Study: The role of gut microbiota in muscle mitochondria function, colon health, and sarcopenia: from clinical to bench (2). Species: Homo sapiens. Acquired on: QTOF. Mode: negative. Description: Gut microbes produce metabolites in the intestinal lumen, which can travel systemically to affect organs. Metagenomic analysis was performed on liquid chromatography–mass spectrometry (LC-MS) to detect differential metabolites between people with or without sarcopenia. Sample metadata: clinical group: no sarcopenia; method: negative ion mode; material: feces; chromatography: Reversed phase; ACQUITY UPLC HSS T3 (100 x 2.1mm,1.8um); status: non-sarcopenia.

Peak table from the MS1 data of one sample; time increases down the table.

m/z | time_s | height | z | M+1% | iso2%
171.889 | 392 | 3.8e2 | - | - | -
240.924 | 392 | 3.1e2 | - | - | -
158.847 | 394 | 2.9e2 | - | - | -
182.930 | 394 | 4.8e2 | - | - | -
270.974 | 395 | 3.7e2 | - | - | -
179.841 | 396 | 3.5e2 | - | - | -
222.831 | 398 | 4.1e2 | - | - | -
136.892 | 398 | 3.1e2 | - | - | -
529.866 | 398 | 2.9e2 | - | - | -
229.180 | 398 | 2.9e2 | - | - | -
197.930 | 398 | 3.7e2 | - | - | -
189.861 | 398 | 3.0e2 | - | - | -
799.338 | 399 | 3.6e2 | - | - | -
329.233 | 399 | 3.6e2 | - | - | -
405.263 | 400 | 3.5e2 | - | - | -
261.813 | 400 | 2.4e2 | - | - | -
363.941 | 400 | 4.2e2 | - | - | -
497.347 | 401 | 4.5e2 | - | - | -
116.972 | 401 | 3.5e2 | - | - | -
407.279 | 402 | 4.2e2 | - | - | -
283.152 | 402 | 3.5e2 | - | - | -
243.160 | 402 | 3.5e2 | - | - | -
200.137 | 403 | 3.3e2 | - | - | -
218.006 | 403 | 3.2e2 | - | - | -
92.929 | 403 | 2.8e2 | - | - | -
418.324 | 404 | 3.8e2 | - | - | -
202.153 | 404 | 8.3e2 | - | - | -
375.183 | 405 | 7.0e2 | - | - | -
227.128 | 405 | 4.1e2 | - | - | -
125.874 | 405 | 2.8e2 | - | - | -
211.000 | 406 | 3.5e2 | - | - | -
259.190 | 406 | 3.5e2 | - | - | -
499.916 | 406 | 3.5e2 | - | - | -
247.892 | 406 | 4.5e2 | - | - | -
189.861 | 406 | 2.8e2 | - | - | -
504.223 | 407 | 9.5e2 | - | - | -
197.962 | 407 | 2.8e2 | - | - | -
110.984 | 408 | 4.6e2 | - | - | -
399.147 | 408 | 4.9e2 | - | - | -
157.088 | 409 | 3.2e2 | - | - | -
200.138 | 411 | 3.5e2 | - | - | -
227.129 | 411 | 8.3e2 | - | - | -
329.232 | 411 | 7.5e2 | - | - | -
206.974 | 411 | 4.8e2 | - | - | -
502.205 | 411 | 3.0e2 | - | - | -
260.946 | 412 | 6.4e2 | - | - | -
634.888 | 412 | 2.9e2 | - | - | -
453.058 | 412 | 4.2e2 | - | - | -
100.927 | 412 | 2.8e2 | - | - | -
203.999 | 412 | 2.6e2 | - | - | -
110.984 | 413 | 3.6e2 | - | - | -
158.939 | 413 | 3.0e2 | - | - | -
470.275 | 413 | 4.9e2 | - | - | -
253.826 | 413 | 3.9e2 | - | - | -
369.174 | 413 | 3.3e2 | - | - | -
270.974 | 413 | 3.1e2 | - | - | -
393.276 | 414 | 6.9e2 | - | - | -
197.963 | 414 | 2.7e2 | - | - | -
391.285 | 414 | 6.2e2 | - | - | -
179.841 | 414 | 3.9e2 | - | - | -
185.118 | 414 | 3.2e2 | - | - | -
981.014 | 414 | 2.4e2 | - | - | -
335.186 | 415 | 5.8e2 | - | - | -
101.002 | 415 | 3.8e2 | - | - | -
240.924 | 415 | 3.6e2 | - | - | -
650.863 | 415 | 2.5e2 | - | - | -
469.225 | 415 | 3.7e2 | - | - | -
187.134 | 416 | 6.6e2 | - | - | -
768.862 | 416 | 3.1e2 | - | - | -
177.845 | 417 | 2.8e2 | - | - | -
218.006 | 417 | 3.0e2 | - | - | -
448.305 | 418 | 8.7e2 | - | - | -
770.861 | 418 | 2.6e2 | - | - | -
217.850 | 419 | 3.2e2 | - | - | -
285.206 | 420 | 3.8e2 | - | - | -
191.858 | 422 | 4.1e2 | - | - | -
153.868 | 422 | 2.9e2 | - | - | -
199.902 | 422 | 6.0e2 | - | - | -
224.827 | 422 | 3.5e2 | - | - | -
92.929 | 422 | 3.1e2 | - | - | -
138.019 | 423 | 3.1e2 | - | - | -
166.865 | 423 | 2.8e2 | - | - | -
155.144 | 424 | 9.2e2 | - | - | -
498.287 | 424 | 5.1e2 | - | - | -
200.905 | 424 | 3.3e2 | - | - | -
269.175 | 424 | 2.7e2 | - | - | -
427.261 | 425 | 6.8e2 | - | - | -
260.946 | 425 | 3.2e2 | - | - | -
313.237 | 425 | 3.0e2 | - | - | -
269.248 | 425 | 3.6e2 | - | - | -
270.974 | 426 | 4.1e2 | - | - | -
529.866 | 426 | 3.4e2 | - | - | -
211.000 | 427 | 3.3e2 | - | - | -
155.865 | 428 | 9.0e2 | - | - | -
673.307 | 428 | 6.5e2 | - | - | -
693.314 | 428 | 5.3e2 | - | - | -
629.308 | 428 | 5.0e2 | - | - | -
680.324 | 428 | 4.9e2 | - | - | -
625.321 | 428 | 3.7e2 | - | - | -
259.183 | 428 | 3.2e2 | - | - | -
289.155 | 429 | 4.9e2 | - | - | -
695.273 | 429 | 4.3e2 | - | - | -
135.895 | 429 | 4.2e2 | - | - | -
696.289 | 429 | 4.1e2 | - | - | -
691.306 | 429 | 4.0e2 | - | - | -
549.342 | 429 | 3.6e2 | - | - | -
197.963 | 429 | 2.9e2 | - | - | -
189.861 | 429 | 3.7e2 | - | - | -
177.912 | 429 | 3.2e2 | - | - | -
448.306 | 430 | 3.9e2 | - | - | -
115.921 | 430 | 3.2e2 | - | - | -
356.170 | 430 | 5.1e2 | - | - | -
222.830 | 430 | 4.6e2 | - | - | -
221.154 | 430 | 4.2e2 | - | - | -
201.149 | 430 | 3.9e2 | - | - | -
214.152 | 431 | 3.5e2 | - | - | -
565.282 | 432 | 3.5e2 | - | - | -
223.133 | 432 | 3.9e2 | - | - | -
220.872 | 432 | 3.2e2 | - | - | -
191.858 | 432 | 2.9e2 | - | - | -
299.004 | 433 | 3.1e2 | - | - | -
206.974 | 433 | 3.0e2 | - | - | -
418.324 | 433 | 2.8e2 | - | - | -
981.013 | 433 | 3.4e2 | - | - | -
449.253 | 434 | 2.9e2 | - | - | -
240.924 | 435 | 2.9e2 | - | - | -
197.930 | 435 | 3.5e2 | - | - | -
634.886 | 435 | 2.6e2 | - | - | -
364.937 | 436 | 3.4e2 | - | - | -
427.215 | 436 | 3.4e2 | - | - | -
500.912 | 436 | 2.4e2 | - | - | -
173.013 | 437 | 4.8e2 | - | - | -
200.904 | 437 | 2.9e2 | - | - | -
300.142 | 438 | 3.8e2 | - | - | -
166.865 | 438 | 3.3e2 | - | - | -
269.248 | 438 | 2.9e2 | - | - | -
218.005 | 438 | 3.4e2 | - | - | -
297.167 | 439 | 3.7e2 | - | - | -
155.865 | 439 | 4.9e2 | - | - | -
529.866 | 439 | 3.3e2 | - | - | -
220.846 | 439 | 3.3e2 | - | - | -
768.861 | 440 | 3.1e2 | - | - | -
299.004 | 440 | 2.4e2 | - | - | -
955.968 | 440 | 5.3e2 | - | - | -
983.989 | 441 | 4.1e2 | - | - | -
321.206 | 441 | 4.2e2 | - | - | -
313.238 | 442 | 9.8e2 | - | - | -
206.975 | 442 | 3.9e2 | - | - | -
224.826 | 442 | 3.0e2 | - | - | -
211.000 | 443 | 3.1e2 | - | - | -
157.088 | 444 | 3.1e2 | - | - | -
214.152 | 445 | 3.7e2 | - | - | -
172.884 | 446 | 5.8e2 | - | - | -
260.946 | 446 | 4.3e2 | - | - | -
203.832 | 447 | 2.9e2 | - | - | -
116.972 | 448 | 3.1e2 | - | - | -
143.991 | 448 | 4.5e2 | - | - | -
269.248 | 448 | 3.0e2 | - | - | -
201.903 | 449 | 2.7e2 | - | - | -
171.103 | 450 | 4.6e2 | - | - | -
200.904 | 450 | 3.6e2 | - | - | -
220.846 | 450 | 2.8e2 | - | - | -
389.268 | 450 | 5.6e2 | - | - | -
191.858 | 450 | 3.6e2 | - | - | -
194.956 | 451 | 4.3e2 | - | - | -
197.930 | 451 | 3.5e2 | - | - | -
284.931 | 451 | 2.8e2 | - | - | -
287.223 | 451 | 2.7e2 | - | - | -
981.016 | 451 | 2.3e2 | - | - | -
211.000 | 452 | 3.3e2 | - | - | -
135.895 | 452 | 3.4e2 | - | - | -
424.245 | 453 | 4.5e2 | - | - | -
161.914 | 453 | 2.9e2 | - | - | -
211.134 | 453 | 5.6e2 | - | - | -
429.258 | 453 | 3.2e2 | - | - | -
634.888 | 454 | 3.4e2 | - | - | -
197.962 | 455 | 3.5e2 | - | - | -
650.865 | 455 | 2.6e2 | - | - | -
488.236 | 455 | 7.2e2 | - | - | -
499.330 | 455 | 3.4e2 | - | - | -
195.139 | 456 | 5.4e2 | - | - | -
169.159 | 456 | 7.4e2 | - | - | -
515.336 | 456 | 5.6e2 | - | - | -
311.222 | 457 | 5.5e2 | - | - | -
201.904 | 457 | 3.2e2 | - | - | -
299.005 | 457 | 2.5e2 | - | - | -
218.876 | 459 | 9.4e2 | - | - | -
471.270 | 459 | 4.9e2 | - | - | -
474.246 | 459 | 4.6e2 | - | - | -
240.924 | 459 | 4.3e2 | - | - | -
224.826 | 459 | 3.7e2 | - | - | -
199.133 | 460 | 3.2e2 | - | - | -
277.769 | 460 | 3.1e2 | - | - | -
279.767 | 460 | 3.8e2 | - | - | -
500.913 | 461 | 2.9e2 | - | - | -
182.930 | 463 | 4.3e2 | - | - | -
206.975 | 463 | 3.4e2 | - | - | -
172.142 | 463 | 2.9e2 | - | - | -
451.169 | 464 | 5.0e2 | - | - | -
349.213 | 464 | 3.9e2 | - | - | -
193.815 | 464 | 3.4e2 | - | - | -
500.336 | 465 | 4.8e2 | - | - | -
499.331 | 465 | 7.9e2 | - | - | -
436.246 | 465 | 4.8e2 | - | - | -
472.312 | 465 | 4.0e2 | - | - | -
170.887 | 467 | 8.2e2 | - | - | -
279.767 | 467 | 3.2e2 | - | - | -
277.769 | 467 | 2.9e2 | - | - | -
438.261 | 468 | 9.4e2 | - | - | -
284.931 | 468 | 3.6e2 | - | - | -
195.769 | 468 | 3.1e2 | - | - | -
243.790 | 469 | 5.5e2 | - | - | -
311.222 | 469 | 8.2e2 | - | - | -
134.868 | 470 | 3.0e2 | - | - | -
160.935 | 470 | 2.6e2 | - | - | -
201.904 | 470 | 3.8e2 | - | - | -
176.986 | 470 | 2.6e2 | - | - | -
230.184 | 471 | 7.4e2 | - | - | -
200.905 | 471 | 2.9e2 | - | - | -
270.974 | 471 | 4.2e2 | - | - | -
981.015 | 471 | 2.6e2 | - | - | -
218.006 | 472 | 3.1e2 | - | - | -
389.268 | 473 | 3.9e2 | - | - | -
189.861 | 474 | 3.7e2 | - | - | -
279.767 | 474 | 3.4e2 | - | - | -
173.013 | 475 | 4.1e2 | - | - | -
199.902 | 476 | 8.3e2 | - | - | -
197.767 | 476 | 3.1e2 | - | - | -
197.930 | 476 | 2.8e2 | - | - | -
178.834 | 477 | 4.4e2 | - | - | -
194.956 | 477 | 3.3e2 | - | - | -
247.892 | 479 | 5.3e2 | - | - | -
220.872 | 479 | 3.6e2 | - | - | -
241.216 | 479 | 4.8e2 | - | - | -
197.962 | 479 | 3.4e2 | - | - | -
500.912 | 479 | 2.9e2 | - | - | -
224.826 | 479 | 2.9e2 | - | - | -
538.185 | 480 | 5.4e2 | - | - | -
216.855 | 480 | 2.7e2 | - | - | -
523.237 | 480 | 5.2e2 | - | - | -
244.199 | 482 | 3.9e2 | - | - | -
511.354 | 484 | 1.0e3 | - | - | -
101.925 | 484 | 3.0e2 | - | - | -
145.865 | 484 | 4.8e2 | - | - | -
102.924 | 485 | 3.0e2 | - | - | -
194.955 | 485 | 3.2e2 | - | - | -
197.963 | 486 | 3.4e2 | - | - | -
173.013 | 486 | 3.3e2 | - | - | -
240.924 | 486 | 4.0e2 | - | - | -
241.793 | 487 | 6.7e2 | - | - | -
143.991 | 487 | 4.8e2 | - | - | -
211.000 | 487 | 2.7e2 | - | - | -
391.284 | 487 | 1.0e3 | - | - | -
451.305 | 487 | 6.0e2 | - | - | -
183.175 | 487 | 5.6e2 | - | - | -
191.858 | 487 | 4.0e2 | - | - | -
277.769 | 487 | 3.0e2 | - | - | -
101.002 | 488 | 4.6e2 | - | - | -
315.253 | 489 | 5.5e2 | - | - | -
538.185 | 489 | 7.3e2 | - | - | -
523.238 | 489 | 6.0e2 | - | - | -
241.217 | 489 | 5.9e2 | - | - | -
255.197 | 490 | 4.2e2 | - | - | -
186.158 | 491 | 2.9e2 | - | - | -
201.905 | 491 | 4.5e2 | - | - | -
185.119 | 491 | 3.2e2 | - | - | -
138.019 | 492 | 3.3e2 | - | - | -
194.955 | 492 | 2.5e2 | - | - | -
309.206 | 493 | 7.7e2 | - | - | -
201.025 | 494 | 7.3e2 | - | - | -
281.248 | 494 | 4.5e2 | - | - | -
523.308 | 494 | 3.4e2 | - | - | -
200.904 | 494 | 2.8e2 | - | - | -
199.170 | 495 | 4.7e2 | - | - | -
285.206 | 495 | 3.1e2 | - | - | -
189.861 | 495 | 2.6e2 | - | - | -
270.974 | 496 | 3.6e2 | - | - | -
257.211 | 496 | 3.5e2 | - | - | -
154.942 | 496 | 2.6e2 | - | - | -
455.245 | 497 | 4.4e2 | - | - | -
186.158 | 497 | 3.0e2 | - | - | -
211.000 | 497 | 2.9e2 | - | - | -
449.242 | 497 | 9.6e2 | - | - | -
159.940 | 497 | 3.4e2 | - | - | -
473.287 | 498 | 7.1e2 | - | - | -
552.126 | 498 | 4.5e2 | - | - | -
531.202 | 498 | 4.3e2 | - | - | -
983.989 | 500 | 4.1e2 | - | - | -
425.245 | 500 | 4.6e2 | - | - | -
518.338 | 501 | 8.0e2 | - | - | -
452.264 | 501 | 5.2e2 | - | - | -
534.303 | 501 | 9.2e2 | - | - | -
378.249 | 501 | 8.9e2 | - | - | -
534.266 | 501 | 7.7e2 | - | - | -
171.139 | 501 | 7.5e2 | - | - | -
535.308 | 501 | 6.3e2 | - | - | -
498.324 | 501 | 5.6e2 | - | - | -
599.175 | 501 | 5.2e2 | - | - | -
576.253 | 502 | 5.8e2 | 1 | 50 | -
351.230 | 502 | 5.2e2 | - | - | -
535.265 | 502 | 4.9e2 | - | - | -
519.342 | 502 | 4.6e2 | - | - | -
500.912 | 502 | 3.4e2 | - | - | -
494.293 | 502 | 7.9e2 | 1 | 42 | 34
597.176 | 502 | 4.5e2 | - | - | -
556.283 | 502 | 3.2e2 | - | - | -
159.939 | 503 | 3.6e2 | - | - | -
770.861 | 504 | 3.5e2 | - | - | -
101.925 | 505 | 2.9e2 | - | - | -
186.158 | 506 | 3.6e2 | - | - | -
219.845 | 506 | 7.3e2 | - | - | -
259.815 | 506 | 3.6e2 | - | - | -
191.857 | 506 | 3.1e2 | - | - | -
257.819 | 507 | 7.7e2 | - | - | -
218.876 | 507 | 7.3e2 | - | - | -
241.793 | 507 | 8.3e2 | - | - | -
60.988 | 507 | 3.4e2 | - | - | -
102.924 | 508 | 4.2e2 | - | - | -
221.842 | 509 | 4.9e2 | - | - | -
244.199 | 509 | 4.6e2 | - | - | -
160.935 | 509 | 3.9e2 | - | - | -
178.834 | 509 | 3.1e2 | - | - | -
277.770 | 509 | 3.0e2 | - | - | -
189.861 | 509 | 2.8e2 | - | - | -
195.933 | 510 | 5.0e2 | - | - | -
138.019 | 510 | 3.3e2 | - | - | -
198.907 | 511 | 5.5e2 | - | - | -
269.211 | 511 | 4.1e2 | - | - | -
279.766 | 511 | 3.7e2 | - | - | -
204.971 | 512 | 3.0e2 | - | - | -
172.884 | 512 | 4.3e2 | - | - | -
500.912 | 512 | 2.9e2 | - | - | -
194.927 | 512 | 2.9e2 | - | - | -
226.978 | 512 | 2.6e2 | - | - | -
255.821 | 513 | 7.7e2 | - | - | -
178.834 | 513 | 3.9e2 | - | - | -
197.191 | 513 | 5.0e2 | - | - | -
241.181 | 514 | 9.1e2 | - | - | -
101.002 | 514 | 5.4e2 | - | - | -
143.869 | 514 | 3.5e2 | - | - | -
199.902 | 516 | 8.1e2 | - | - | -
119.947 | 516 | 4.0e2 | - | - | -
460.281 | 517 | 3.9e2 | - | - | -
145.865 | 517 | 3.3e2 | - | - | -
170.887 | 517 | 5.9e2 | - | - | -
143.868 | 518 | 3.1e2 | - | - | -
247.892 | 519 | 5.4e2 | - | - | -
537.254 | 520 | 9.9e2 | - | - | -
295.228 | 520 | 4.9e2 | - | - | -
255.232 | 521 | 6.2e2 | - | - | -
905.560 | 521 | 4.2e2 | - | - | -
102.924 | 521 | 4.8e2 | - | - | -
197.190 | 521 | 4.4e2 | - | - | -
485.325 | 521 | 4.3e2 | - | - | -
311.222 | 522 | 5.2e2 | - | - | -
143.869 | 522 | 2.9e2 | - | - | -
221.843 | 523 | 4.0e2 | - | - | -
82.954 | 523 | 4.1e2 | - | - | -
243.840 | 523 | 3.6e2 | - | - | -
212.911 | 523 | 2.7e2 | - | - | -
270.974 | 523 | 2.6e2 | - | - | -
143.991 | 524 | 4.9e2 | - | - | -
557.318 | 526 | 4.2e2 | - | - | -
119.947 | 526 | 4.6e2 | - | - | -
281.247 | 526 | 4.0e2 | - | - | -
770.860 | 526 | 3.9e2 | - | - | -
295.264 | 527 | 4.1e2 | - | - | -
554.344 | 527 | 3.8e2 | - | - | -
226.978 | 527 | 2.7e2 | - | - | -
255.196 | 528 | 5.2e2 | - | - | -
102.924 | 528 | 3.3e2 | - | - | -
279.233 | 529 | 4.0e2 | - | - | -
243.790 | 529 | 4.7e2 | - | - | -
270.974 | 529 | 2.8e2 | - | - | -
204.970 | 529 | 2.8e2 | - | - | -
178.834 | 530 | 3.0e2 | - | - | -
176.837 | 531 | 2.9e2 | - | - | -
82.954 | 533 | 4.0e2 | - | - | -
331.203 | 533 | 5.5e2 | - | - | -
143.991 | 533 | 4.1e2 | - | - | -
159.939 | 533 | 3.2e2 | - | - | -
102.924 | 534 | 2.9e2 | - | - | -
101.925 | 535 | 3.5e2 | - | - | -
194.989 | 535 | 2.6e2 | - | - | -
455.245 | 536 | 3.5e2 | - | - | -
280.866 | 539 | 2.9e2 | - | - | -
212.910 | 540 | 3.7e2 | - | - | -
226.978 | 540 | 3.5e2 | - | - | -
436.282 | 542 | 8.1e2 | - | - | -
441.222 | 545 | 5.5e2 | - | - | -
269.211 | 545 | 3.6e2 | - | - | -
465.302 | 545 | 3.3e2 | - | - | -
102.924 | 545 | 3.3e2 | - | - | -
293.211 | 545 | 1.0e3 | - | - | -
212.910 | 545 | 3.6e2 | - | - | -
247.893 | 549 | 3.5e2 | - | - | -
243.790 | 550 | 2.9e2 | - | - | -
102.924 | 550 | 3.4e2 | - | - | -
211.170 | 551 | 3.0e2 | - | - | -
209.902 | 551 | 2.6e2 | - | - | -
